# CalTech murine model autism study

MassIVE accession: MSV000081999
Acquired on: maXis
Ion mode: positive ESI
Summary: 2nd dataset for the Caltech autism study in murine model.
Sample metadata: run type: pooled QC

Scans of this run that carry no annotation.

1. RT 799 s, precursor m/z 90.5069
strong (>30%): 79.000 87.004 88.004
medium (5-30%): 77.999 88.025 89.001
weak (<5%): 79.018 88.050

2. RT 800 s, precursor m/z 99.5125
strong (>30%): 88.004 97.009 98.008
medium (5-30%): 77.970 77.999 78.998 79.021 83.996 87.005 96.007

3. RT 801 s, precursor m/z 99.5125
strong (>30%): 87.004 88.004 96.009 97.010
medium (5-30%): 78.998 88.025 89.003 92.948 98.007
weak (<5%): 90.939

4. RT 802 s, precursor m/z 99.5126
strong (>30%): 77.999 87.004 88.004 96.010 97.009
medium (5-30%): 89.001 90.007 90.948 93.002 98.008

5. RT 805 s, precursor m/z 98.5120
strong (>30%): 86.006 87.005 96.009
medium (5-30%): 77.996 88.004 89.004 92.002 92.107 97.010
weak (<5%): 79.002

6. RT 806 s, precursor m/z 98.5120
strong (>30%): 77.999 87.004 96.009
medium (5-30%): 77.000 79.021 86.008 88.003 97.008
weak (<5%): 94.011 95.004

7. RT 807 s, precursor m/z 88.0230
strong (>30%): 77.001 77.997 86.007
medium (5-30%): 82.000

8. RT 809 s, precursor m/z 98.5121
strong (>30%): 78.000 87.004 96.009
medium (5-30%): 76.999 82.997 86.007 88.002 97.011
weak (<5%): 89.017 92.949

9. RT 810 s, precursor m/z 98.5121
strong (>30%): 87.005 96.010
medium (5-30%): 77.998 86.006 97.008
weak (<5%): 86.982 90.011 95.014 95.033

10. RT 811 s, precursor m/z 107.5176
strong (>30%): 78.047 83.016 86.054 93.020 95.016 98.015 105.999
medium (5-30%): 97.952 104.111

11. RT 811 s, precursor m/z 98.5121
strong (>30%): 87.004 96.010
medium (5-30%): 78.000 86.005 90.948
weak (<5%): 88.008 88.027 90.013 95.008 97.005

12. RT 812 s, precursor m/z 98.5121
strong (>30%): 87.004 96.009
medium (5-30%): 77.998 86.006 95.012
weak (<5%): 80.946 82.996 88.006 90.948 97.010

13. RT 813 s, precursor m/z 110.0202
strong (>30%): 87.004 96.009
medium (5-30%): 77.999 86.006 98.014 99.013
weak (<5%): 95.012 99.948 105.015 110.021

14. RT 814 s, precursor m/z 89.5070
strong (>30%): 87.004
medium (5-30%): 77.999 86.006
weak (<5%): 82.997

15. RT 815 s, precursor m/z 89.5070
strong (>30%): 87.004
medium (5-30%): 77.999 86.007

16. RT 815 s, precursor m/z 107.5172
strong (>30%): 76.999 86.005 97.947
medium (5-30%): 75.951 87.028 88.977 93.021 98.910

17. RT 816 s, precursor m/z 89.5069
strong (>30%): 87.004
medium (5-30%): 77.999 86.007
weak (<5%): 77.001 82.996

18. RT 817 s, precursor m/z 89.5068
strong (>30%): 87.004
medium (5-30%): 77.999 86.006

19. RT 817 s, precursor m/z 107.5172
strong (>30%): 86.004 87.008 93.020 96.005 97.950 97.993 99.010 104.020
medium (5-30%): 88.953 100.994

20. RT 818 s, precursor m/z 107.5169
strong (>30%): 86.006
medium (5-30%): 75.013 77.001 84.015 89.903 90.966 95.011 97.956 97.985 106.002

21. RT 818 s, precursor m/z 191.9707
strong (>30%): 132.956 150.934 150.968 168.944 173.958 191.968
medium (5-30%): 149.943 149.962 164.998 167.968

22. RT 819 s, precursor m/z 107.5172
strong (>30%): 92.016 95.011
medium (5-30%): 88.952 93.005 95.031 96.009 97.927 97.953 104.018 106.009

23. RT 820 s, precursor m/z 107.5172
strong (>30%): 77.002 86.006 88.004 88.952 95.012 96.008 97.991 98.015 104.021
medium (5-30%): 95.082

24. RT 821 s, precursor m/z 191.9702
strong (>30%): 132.958 150.936 150.968 168.946 191.971
medium (5-30%): 142.953 148.972 148.985 174.987 186.955

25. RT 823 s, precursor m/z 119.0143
strong (>30%): 108.015
medium (5-30%): 76.935 89.964 90.001 96.009 107.019 111.019 111.967 112.983 119.015

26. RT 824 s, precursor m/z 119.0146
strong (>30%): 108.015 113.962
medium (5-30%): 76.933 87.942 96.008 97.007 97.017 99.012 100.074 116.006

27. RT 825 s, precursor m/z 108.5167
strong (>30%): 86.006 87.004 95.013 96.009
medium (5-30%): 77.001 77.996 85.009 97.011 99.947
weak (<5%): 90.951

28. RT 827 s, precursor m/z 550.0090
strong (>30%): 115.959 526.993 527.497
medium (5-30%): 133.968 167.937 235.934 483.201 525.991 538.481 538.515

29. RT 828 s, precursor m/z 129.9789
strong (>30%): 110.019 110.973 111.969 113.965 114.971 118.008 118.967 119.033 128.025
medium (5-30%): 89.945

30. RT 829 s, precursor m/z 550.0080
strong (>30%): 526.993
medium (5-30%): 115.958 133.967 229.920 525.992 526.940 527.484 527.993 538.001 539.502

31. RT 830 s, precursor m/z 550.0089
strong (>30%): 526.995 527.494
medium (5-30%): 115.958 133.969 250.928 340.763 366.736 453.952 525.989 527.987

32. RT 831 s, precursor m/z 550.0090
strong (>30%): 115.959 526.995
medium (5-30%): 133.969 348.817 517.980 527.492 528.500 537.004 538.500 545.954

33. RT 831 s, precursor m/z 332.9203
strong (>30%): 208.883 226.893 236.876 254.883 263.902 267.901 307.912 308.893 309.909 310.906

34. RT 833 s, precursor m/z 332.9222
strong (>30%): 281.911 291.992 309.904
medium (5-30%): 222.890 240.904 290.886 307.910 308.896 308.926 310.913

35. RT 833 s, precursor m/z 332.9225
strong (>30%): 263.904 267.896 281.912 309.907
medium (5-30%): 222.898 226.892 254.891 292.904 310.894 326.899

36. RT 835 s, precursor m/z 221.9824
strong (>30%): 97.966 139.962 141.957 159.969 182.985
medium (5-30%): 116.980 157.978 178.121 180.978 199.999

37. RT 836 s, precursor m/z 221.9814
strong (>30%): 141.959 157.972 159.969
medium (5-30%): 113.961 140.004 174.995 178.980 182.986 198.991 205.196

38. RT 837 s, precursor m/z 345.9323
strong (>30%): 222.901 268.902 322.913 323.921
medium (5-30%): 184.881 204.892 226.890 232.886 250.898 324.907

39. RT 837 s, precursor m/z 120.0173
strong (>30%): 96.010 108.014
medium (5-30%): 97.015 99.012 111.969 112.980 113.965 114.024 117.013 118.023

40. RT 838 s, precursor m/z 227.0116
strong (>30%): 117.978 140.003 144.981 158.013 181.003 185.984
medium (5-30%): 176.025 186.009 186.952 203.995

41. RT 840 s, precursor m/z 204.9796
strong (>30%): 121.965 131.960 158.976 163.970 175.981 176.984 181.992 183.024 204.982
medium (5-30%): 113.964

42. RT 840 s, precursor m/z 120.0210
strong (>30%): 108.014
medium (5-30%): 95.008 96.006 99.009 109.005 109.017 111.967 112.982 117.018 118.008

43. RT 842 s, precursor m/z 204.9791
strong (>30%): 121.965 132.958 158.974 175.973 176.987 180.980 181.986 204.978
medium (5-30%): 131.975 165.011

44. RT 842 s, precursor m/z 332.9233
strong (>30%): 281.916 308.901 309.904
medium (5-30%): 222.898 236.886 240.914 254.896 280.908 290.889 326.919

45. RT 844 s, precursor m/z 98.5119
strong (>30%): 87.004 96.010
medium (5-30%): 78.000 86.007
weak (<5%): 90.007 90.949 95.011

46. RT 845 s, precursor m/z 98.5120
strong (>30%): 87.004 96.010
medium (5-30%): 77.999 86.007 95.011
weak (<5%): 77.002 82.993

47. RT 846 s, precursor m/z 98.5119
strong (>30%): 87.004 96.010
medium (5-30%): 77.998 82.995 86.007 95.013
weak (<5%): 78.083 90.006 92.002 95.977

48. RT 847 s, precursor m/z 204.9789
strong (>30%): 121.967 158.970 176.983 183.028
medium (5-30%): 90.948 150.968 157.977 165.949 176.016 181.993

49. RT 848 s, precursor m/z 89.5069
strong (>30%): 87.004
medium (5-30%): 77.999 86.006
weak (<5%): 77.001 82.002 88.002

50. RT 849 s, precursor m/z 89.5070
strong (>30%): 87.004
medium (5-30%): 77.998 86.008

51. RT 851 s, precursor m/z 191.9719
strong (>30%): 132.959 150.968 191.972
medium (5-30%): 118.939 130.992 149.960 164.035 164.982 167.971 168.978

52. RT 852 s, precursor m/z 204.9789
strong (>30%): 150.969 158.974 176.981
medium (5-30%): 116.953 123.963 145.975 175.979 181.003 193.990 204.979

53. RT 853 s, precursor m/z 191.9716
strong (>30%): 132.959 191.973
medium (5-30%): 142.956 150.970 155.972 162.968 167.954 168.947 173.956 173.984

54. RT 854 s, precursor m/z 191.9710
strong (>30%): 132.958 150.967 191.971
medium (5-30%): 149.961 152.967 162.965 164.983 173.962 174.967 179.991

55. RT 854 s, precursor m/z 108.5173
strong (>30%): 78.000 87.004 96.011
medium (5-30%): 77.002 86.974 95.015 95.123 98.013 99.947

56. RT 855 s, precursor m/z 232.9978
strong (>30%): 173.962 190.963 191.973 192.962 208.980 233.000
medium (5-30%): 190.992 209.979 210.950 214.983

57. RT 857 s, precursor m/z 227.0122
strong (>30%): 113.962 140.000 158.011 185.985
medium (5-30%): 98.976 125.984 176.023 181.026 186.005 203.993

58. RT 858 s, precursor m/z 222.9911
strong (>30%): 97.967 141.957 159.968
medium (5-30%): 157.982 158.015 160.021 163.041 175.975 182.986 194.961

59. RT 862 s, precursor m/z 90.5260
strong (>30%): 87.004 88.023
medium (5-30%): 77.999 83.995 88.006

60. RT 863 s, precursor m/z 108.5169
strong (>30%): 86.008 87.003 93.020 95.005 105.024
medium (5-30%): 95.113

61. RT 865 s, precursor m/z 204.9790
strong (>30%): 132.958 158.976 176.985
medium (5-30%): 123.963 157.981 161.026 162.950 181.988 194.991 203.068

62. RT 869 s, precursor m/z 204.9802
strong (>30%): 121.968 158.973 175.977 176.984 181.988 183.024
medium (5-30%): 132.949 149.962 177.983 181.030

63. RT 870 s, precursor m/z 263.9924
strong (>30%): 131.949 175.976 193.985 221.986
medium (5-30%): 84.078 102.972 149.959 157.973 203.967 204.978

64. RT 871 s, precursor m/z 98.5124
strong (>30%): 86.003 87.005 96.006
medium (5-30%): 90.947

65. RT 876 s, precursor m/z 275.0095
strong (>30%): 132.958 150.968 155.975 173.961 173.987 191.972 209.978 214.987 233.993
medium (5-30%): 233.001

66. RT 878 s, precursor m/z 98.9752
strong (>30%): 98.975
medium (5-30%): 77.999 87.006
weak (<5%): 79.995 97.009

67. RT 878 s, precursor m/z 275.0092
strong (>30%): 173.960 191.973 214.988
medium (5-30%): 132.959 152.939 173.986 209.979 233.003 233.980 251.995

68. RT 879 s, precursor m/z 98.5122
strong (>30%): 78.001 80.944 87.003 96.011 96.020

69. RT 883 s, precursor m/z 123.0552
strong (>30%): 123.055
weak (<5%): 113.962

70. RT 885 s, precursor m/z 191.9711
strong (>30%): 132.959 191.973
medium (5-30%): 142.954 149.960 150.968 162.968 167.972 169.992 173.958 174.997

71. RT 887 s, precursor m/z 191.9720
strong (>30%): 132.959 150.969 191.972
medium (5-30%): 121.011 142.953 148.986 149.011 158.932 173.962 173.984

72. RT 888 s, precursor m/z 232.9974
strong (>30%): 150.969 173.958 191.971
medium (5-30%): 132.958 137.106 163.020 190.962 191.998 192.980 209.979

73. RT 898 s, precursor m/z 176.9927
strong (>30%): 98.975 116.982
medium (5-30%): 126.970 131.001 132.963 133.926 150.978 151.970 156.977 175.121

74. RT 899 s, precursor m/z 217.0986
strong (>30%): 98.975 132.957 150.969 155.975 173.962 173.984 191.973
medium (5-30%): 90.947 142.956 209.983

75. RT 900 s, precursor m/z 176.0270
strong (>30%): 98.975 111.984 132.958 150.968 155.974 173.985
medium (5-30%): 91.052 116.985 129.994 142.955

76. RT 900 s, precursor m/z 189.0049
strong (>30%): 98.975
medium (5-30%): 111.043 116.984 118.985 128.957 128.986 131.930 146.976 150.968 173.879

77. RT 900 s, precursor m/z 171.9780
strong (>30%): 111.983 132.958 150.969 155.975
medium (5-30%): 90.904 100.943 110.975 142.953 148.972 167.973

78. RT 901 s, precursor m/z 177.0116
strong (>30%): 98.977 116.986 132.963
medium (5-30%): 115.966 131.999 134.997 142.959 150.970 151.978 157.977

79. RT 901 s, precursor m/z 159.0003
strong (>30%): 98.978 116.987
medium (5-30%): 97.971 101.021 113.965 115.055 132.958 134.999 135.972 141.036

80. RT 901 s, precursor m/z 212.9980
strong (>30%): 132.960 150.972 191.975
medium (5-30%): 130.968 142.955 155.977 173.962 189.980 192.982 209.983

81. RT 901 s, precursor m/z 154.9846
strong (>30%): 111.988 132.961 150.972
medium (5-30%): 90.951 98.978 108.959 129.995 130.964 140.962 142.957
